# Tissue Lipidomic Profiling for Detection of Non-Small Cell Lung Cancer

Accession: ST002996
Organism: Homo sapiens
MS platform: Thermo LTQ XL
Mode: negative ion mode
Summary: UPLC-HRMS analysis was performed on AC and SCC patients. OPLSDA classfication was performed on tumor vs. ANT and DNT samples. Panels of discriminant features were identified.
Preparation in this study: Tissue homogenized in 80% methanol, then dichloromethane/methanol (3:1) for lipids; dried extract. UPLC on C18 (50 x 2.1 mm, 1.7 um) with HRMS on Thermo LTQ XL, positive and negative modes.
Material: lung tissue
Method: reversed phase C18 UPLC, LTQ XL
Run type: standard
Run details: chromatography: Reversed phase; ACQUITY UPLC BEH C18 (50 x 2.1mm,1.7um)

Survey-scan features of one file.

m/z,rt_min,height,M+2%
258.8435,8.19,3.2e4,-
173.1174,8.19,3.0e4,-
445.0730,8.19,2.8e4,-
264.0891,8.19,2.8e4,-
193.0346,8.21,3.6e4,-
187.0140,8.21,3.3e4,-
219.0669,8.21,3.1e4,-
252.0525,8.23,4.5e4,-
247.9211,8.23,3.2e4,-
240.0886,8.23,2.9e4,-
199.8490,8.23,2.7e4,-
201.0298,8.23,2.6e4,-
187.0409,8.23,2.4e4,-
177.0403,8.25,5.1e4,-
129.9744,8.25,5.0e4,-
228.0408,8.25,3.6e4,-
240.0317,8.25,2.8e4,-
202.0250,8.27,4.2e4,-
240.0412,8.27,3.6e4,-
149.0456,8.27,3.1e4,-
184.0254,8.27,2.7e4,-
134.0458,8.29,4.1e4,-
226.0616,8.29,3.8e4,-
172.9983,8.29,3.7e4,-
117.0445,8.29,3.2e4,-
303.0712,8.29,3.1e4,-
159.0383,8.29,3.1e4,-
255.0719,8.29,2.9e4,-
203.0455,8.29,2.7e4,-
242.0568,8.31,3.2e4,-
299.2590,8.31,2.4e4,-
190.0249,8.33,4.3e4,-
278.0930,8.33,3.9e4,-
192.0405,8.33,3.6e4,-
163.0390,8.33,3.5e4,-
272.8593,8.33,3.0e4,-
253.0727,8.33,2.8e4,-
179.0452,8.33,2.5e4,-
324.9426,8.35,4.3e4,-
119.9456,8.35,3.4e4,-
742.5471,8.35,3.3e4,-
263.0573,8.35,2.8e4,-
175.9586,8.35,2.5e4,-
126.0184,8.37,4.9e4,-
319.0660,8.37,3.7e4,-
145.0225,8.37,3.1e4,-
380.7143,8.37,2.8e4,-
246.0782,8.37,2.8e4,-
126.0296,8.37,2.7e4,-
157.8709,8.37,2.3e4,-
142.0227,8.39,3.9e4,-
200.0822,8.39,3.8e4,-
217.0724,8.39,3.7e4,-
178.0248,8.39,3.6e4,-
158.0460,8.39,3.6e4,-
235.0731,8.39,3.2e4,-
131.0238,8.39,2.7e4,-
148.0392,8.39,2.6e4,-
795.5632,8.40,4.8e4,-
329.0505,8.40,3.7e4,-
145.0143,8.40,3.1e4,-
808.6318,8.40,3.0e4,-
342.1293,8.40,2.9e4,-
164.0636,8.40,2.7e4,-
445.0733,8.42,2.8e4,-
266.0681,8.42,2.3e4,-
223.0256,8.44,3.5e4,-
532.9255,8.46,3.0e4,-
265.0731,8.46,2.7e4,-
176.0343,8.48,3.2e4,-
205.0250,8.48,2.8e4,-
181.0625,8.48,2.6e4,-
469.9863,8.50,4.1e4,-
187.0410,8.50,2.9e4,-
373.1418,8.50,2.8e4,-
152.0454,8.50,2.7e4,-
131.0701,8.52,4.0e4,-
281.8418,8.52,3.1e4,-
228.0409,8.52,2.9e4,-
187.9409,8.52,2.2e4,-
312.0716,8.54,4.1e4,-
129.9745,8.54,3.9e4,-
214.0727,8.54,3.6e4,-
233.0574,8.54,2.9e4,-
112.0390,8.54,2.6e4,-
222.0667,8.54,2.4e4,-
275.0688,8.56,4.6e4,-
300.0887,8.56,3.7e4,-
667.0624,8.56,3.4e4,-
282.0344,8.56,3.2e4,-
196.0437,8.56,2.8e4,-
310.9313,8.56,2.7e4,-
261.0529,8.56,2.1e4,-
252.0236,8.58,3.6e4,-
239.0931,8.58,3.4e4,-
219.0306,8.58,3.3e4,-
204.0297,8.58,3.1e4,-
210.9489,8.58,3.0e4,-
138.0292,8.60,3.7e4,-
276.0525,8.60,2.9e4,-
276.0235,8.60,2.8e4,-
291.0341,8.60,2.5e4,-
219.0512,8.60,2.2e4,-
193.0346,8.62,3.9e4,-
152.0634,8.62,3.2e4,-
240.0411,8.62,2.4e4,-
256.0627,8.62,2.3e4,-
112.0026,8.64,3.7e4,-
210.0495,8.64,2.8e4,-
343.0659,8.64,2.8e4,-
103.0386,8.66,3.4e4,-
160.9982,8.66,3.3e4,-
136.0028,8.66,2.9e4,-
471.9833,8.68,3.8e4,-
271.0740,8.68,2.9e4,-
157.0145,8.70,3.5e4,-
380.7141,8.70,3.5e4,-
212.0822,8.70,2.6e4,-
260.0577,8.72,3.9e4,-
228.0409,8.72,3.4e4,-
261.0527,8.72,3.2e4,-
167.9025,8.72,2.4e4,-
251.0572,8.74,5.0e4,-
230.0466,8.74,4.5e4,-
176.8251,8.74,4.2e4,-
210.0666,8.74,3.7e4,-
179.0452,8.74,3.4e4,-
411.0723,8.74,2.5e4,-
300.0886,8.76,4.1e4,-
133.0224,8.76,2.9e4,-
808.6312,8.76,2.9e4,-
252.8448,8.76,2.1e4,-
312.0716,8.78,4.5e4,-
154.9413,8.78,4.2e4,-
163.0390,8.78,4.0e4,-
141.0738,8.78,3.9e4,-
168.0656,8.78,3.8e4,-
177.0185,8.78,3.6e4,-
169.0227,8.78,3.4e4,-
795.5631,8.78,3.3e4,-
164.0636,8.78,3.2e4,-
229.0725,8.78,3.0e4,-
129.0445,8.78,3.0e4,-
277.0555,8.78,2.8e4,-
384.9353,8.80,3.7e4,-
112.9978,8.80,3.6e4,-
199.0505,8.80,2.4e4,-
119.9457,8.82,3.8e4,-
254.0681,8.82,3.0e4,-
172.0618,8.82,2.9e4,-
258.8434,8.82,2.0e4,-
134.0459,8.84,4.5e4,-
233.0573,8.84,3.1e4,-
187.0141,8.84,3.1e4,-
255.0522,8.84,3.1e4,-
238.0618,8.84,2.6e4,-
163.0218,8.84,2.3e4,-
189.9049,8.84,2.0e4,-
145.0858,8.85,3.5e4,-
204.0296,8.85,3.3e4,-
295.2278,8.85,3.2e4,-
205.9180,8.85,2.5e4,-
125.8990,8.87,3.5e4,-
195.0499,8.87,3.4e4,-
532.9256,8.87,2.9e4,-
160.0393,8.87,2.7e4,-
112.0390,8.87,2.4e4,-
698.9111,8.89,5.0e4,-
229.0363,8.89,3.4e4,-
245.0577,8.91,4.1e4,-
215.9933,8.91,3.7e4,-
158.0461,8.91,3.6e4,-
278.0930,8.91,3.4e4,-
228.1600,8.91,3.0e4,-
152.0634,8.91,2.4e4,-
221.0575,8.93,4.9e4,-
140.0341,8.93,3.7e4,-
124.0027,8.95,4.5e4,-
199.0505,8.95,3.7e4,-
168.0302,8.95,3.7e4,-
311.2228,8.95,3.5e4,-
117.0445,8.95,3.3e4,-
119.0335,8.95,3.0e4,-
162.8925,8.95,2.9e4,-
246.0782,8.95,2.8e4,-
131.0602,8.95,2.7e4,-
246.0416,8.95,2.3e4,-
305.0504,8.97,5.0e4,-
235.0732,8.97,3.5e4,-
166.0137,8.97,3.2e4,-
172.0970,8.97,3.2e4,-
152.0454,8.97,2.9e4,-
145.0225,8.97,2.8e4,-
214.0253,8.99,3.2e4,-
228.0410,8.99,2.4e4,-
247.9212,9.01,3.3e4,-
163.0391,9.01,3.1e4,-
141.0446,9.01,3.0e4,-
151.0138,9.01,2.9e4,-
191.9454,9.01,2.3e4,-
311.1688,9.03,3.3e4,-
343.0661,9.03,3.2e4,-
295.0472,9.03,3.2e4,-
795.5638,9.03,3.2e4,-
173.0710,9.03,3.2e4,-
100.9322,9.03,2.6e4,-
157.0859,9.05,3.7e4,-
154.9413,9.07,3.6e4,-
131.0238,9.07,2.5e4,-
210.0666,9.09,3.9e4,-
161.0710,9.09,3.2e4,-
192.0405,9.09,3.1e4,-
138.0297,9.11,3.9e4,-
291.0341,9.11,2.7e4,-
299.9190,9.13,5.3e4,-
223.7978,9.13,4.1e4,-
187.9410,9.13,3.8e4,-
827.5900,9.13,3.6e4,-
172.0618,9.13,3.6e4,-
189.9050,9.13,3.0e4,-
203.0454,9.13,3.0e4,-
281.8420,9.13,2.5e4,-
146.0712,9.15,4.0e4,-
202.0251,9.15,3.9e4,-
205.9180,9.15,3.3e4,-
355.0288,9.15,2.9e4,-
378.9184,9.15,2.8e4,-
241.0727,9.17,4.6e4,-
210.9490,9.17,3.3e4,-
255.0523,9.17,2.2e4,-
240.0314,9.19,4.0e4,-
201.1125,9.21,3.7e4,-
217.0724,9.21,3.5e4,-
384.9354,9.21,3.2e4,-
300.0888,9.21,2.8e4,-
278.0930,9.23,3.5e4,-
187.0140,9.23,3.4e4,-
822.5306,9.23,3.2e4,-
195.0497,9.23,2.5e4,-
253.0440,9.25,5.0e4,-
253.0729,9.25,3.4e4,-
242.0680,9.25,2.9e4,-
240.0412,9.25,2.8e4,-
507.1109,9.25,2.6e4,-
266.0683,9.25,2.4e4,-
108.0270,9.27,4.3e4,-
293.0501,9.27,3.3e4,-
177.0184,9.27,3.2e4,-
223.0730,9.27,3.0e4,-
311.2230,9.27,2.7e4,-
238.0618,9.27,2.4e4,-
252.0236,9.29,3.7e4,-
311.1687,9.29,3.5e4,-
239.0934,9.29,3.4e4,-
184.0255,9.29,3.2e4,-
230.0566,9.29,3.2e4,-
228.1600,9.29,3.1e4,-
338.7880,9.29,2.9e4,-
151.0138,9.29,2.8e4,-
157.0144,9.29,2.4e4,-
210.0495,9.31,3.5e4,-
274.0735,9.33,3.8e4,-
235.0732,9.33,2.8e4,-
247.9213,9.34,3.5e4,-
129.0445,9.34,3.1e4,-
191.9454,9.34,2.9e4,-
742.5475,9.34,2.5e4,-
145.0225,9.34,2.2e4,-
165.0295,9.37,5.3e4,-
250.0732,9.37,4.3e4,-
808.6316,9.37,3.8e4,-
167.9025,9.37,3.7e4,-
258.8434,9.37,3.4e4,-
299.2593,9.37,2.6e4,-
278.0683,9.37,2.4e4,-
181.0624,9.37,2.3e4,-
176.0344,9.39,3.3e4,-
160.0393,9.39,2.7e4,-
127.0383,9.39,2.5e4,-
133.0224,9.39,2.5e4,-
196.0145,9.39,2.4e4,-
117.0445,9.40,4.0e4,-
204.0407,9.40,3.6e4,-
196.0437,9.40,3.1e4,-
228.0409,9.40,3.1e4,-
217.0724,9.42,4.3e4,-
218.9055,9.42,3.4e4,-
230.0465,9.42,3.2e4,-
141.0738,9.42,3.0e4,-
221.8000,9.42,2.8e4,-
152.0454,9.42,2.2e4,-
285.2072,9.42,2.2e4,-
229.0725,9.44,4.2e4,-
173.1173,9.44,4.0e4,-
265.0731,9.44,3.4e4,-
216.0308,9.44,3.4e4,-
169.0227,9.44,3.2e4,-
822.5304,9.44,3.0e4,-
162.8924,9.44,3.0e4,-
126.0295,9.44,2.9e4,-
175.0140,9.46,4.3e4,-
320.9625,9.46,4.2e4,-
319.0661,9.46,3.1e4,-
206.0713,9.46,3.0e4,-
316.9479,9.46,2.9e4,-
134.0459,9.48,5.0e4,-
226.0617,9.48,3.5e4,-
373.1415,9.48,3.3e4,-
201.0299,9.48,2.6e4,-
295.2277,9.48,2.4e4,-
156.0385,9.48,2.4e4,-
249.0415,9.48,2.0e4,-
145.0144,9.50,4.1e4,-
212.0823,9.50,3.3e4,-
146.9072,9.50,2.7e4,-
310.9311,9.50,2.5e4,-
263.0573,9.50,2.3e4,-
313.7363,9.52,4.4e4,-
179.0452,9.52,3.6e4,-
228.1600,9.52,2.9e4,-
211.0973,9.52,2.4e4,-
238.0619,9.52,2.2e4,-
205.9181,9.54,2.5e4,-
293.0500,9.56,3.2e4,-
151.0389,9.56,3.0e4,-
133.0224,9.56,2.9e4,-
176.8251,9.56,2.9e4,-
242.0469,9.56,2.9e4,-
295.0471,9.56,2.6e4,-
177.0660,9.56,2.1e4,-
134.0429,9.56,2.0e4,-
214.0727,9.58,4.6e4,-
315.0714,9.58,4.0e4,-
172.0968,9.58,3.7e4,-
324.9424,9.58,3.4e4,-
131.0238,9.58,3.3e4,-
193.0346,9.60,3.7e4,-
210.8834,9.60,3.5e4,-
233.0572,9.60,3.1e4,-
152.0634,9.60,2.8e4,-
240.0886,9.60,2.6e4,-
283.1912,9.60,2.5e4,-
131.0701,9.62,4.1e4,-
136.0028,9.62,3.0e4,-
271.0740,9.62,3.0e4,-
103.0386,9.62,3.0e4,-
173.1173,9.62,2.9e4,-
129.9745,9.64,4.1e4,-
532.9255,9.64,3.3e4,-
125.0231,9.66,4.8e4,-
131.0432,9.66,3.9e4,-
157.0859,9.66,3.4e4,-
246.0782,9.66,2.9e4,-
264.0526,9.66,2.5e4,-
118.9912,9.68,4.2e4,-
192.0406,9.70,3.3e4,-
223.7977,9.70,3.2e4,-
214.0251,9.72,4.3e4,-
226.0157,9.72,3.9e4,-
255.2328,9.72,3.6e4,-
240.0314,9.72,3.5e4,-
218.9055,9.72,2.7e4,-
173.8304,9.72,2.6e4,-
282.0342,9.74,3.9e4,-
187.0411,9.74,3.5e4,-
252.0236,9.74,3.4e4,-
355.0289,9.74,3.1e4,-
167.9024,9.74,2.2e4,-
127.0136,9.76,3.6e4,-
295.2277,9.76,3.5e4,-
134.0235,9.76,3.4e4,-
310.9312,9.76,3.4e4,-
161.0710,9.76,2.7e4,-
173.0711,9.76,2.5e4,-
177.0184,9.76,2.5e4,-
163.0390,9.78,3.5e4,-
206.0713,9.78,3.0e4,-
170.0543,9.78,2.8e4,-
328.0662,9.78,2.6e4,-
203.0454,9.78,2.1e4,-
151.0250,9.80,2.7e4,-
140.0341,9.82,4.2e4,-
384.9355,9.82,4.1e4,-
253.0727,9.82,2.9e4,-
281.8418,9.82,2.7e4,-
117.0444,9.82,2.6e4,-
187.0504,9.84,4.6e4,-
196.0437,9.84,3.3e4,-
229.0724,9.84,3.1e4,-
319.0660,9.84,3.0e4,-
258.8435,9.84,3.0e4,-
265.0731,9.84,3.0e4,-
471.9829,9.84,2.7e4,-
378.9185,9.86,2.9e4,-
195.0499,9.86,2.8e4,-
263.0574,9.86,2.8e4,-
300.0887,9.86,2.7e4,-
228.1600,9.87,3.5e4,-
156.0192,9.87,3.2e4,-
298.0557,9.87,3.0e4,-
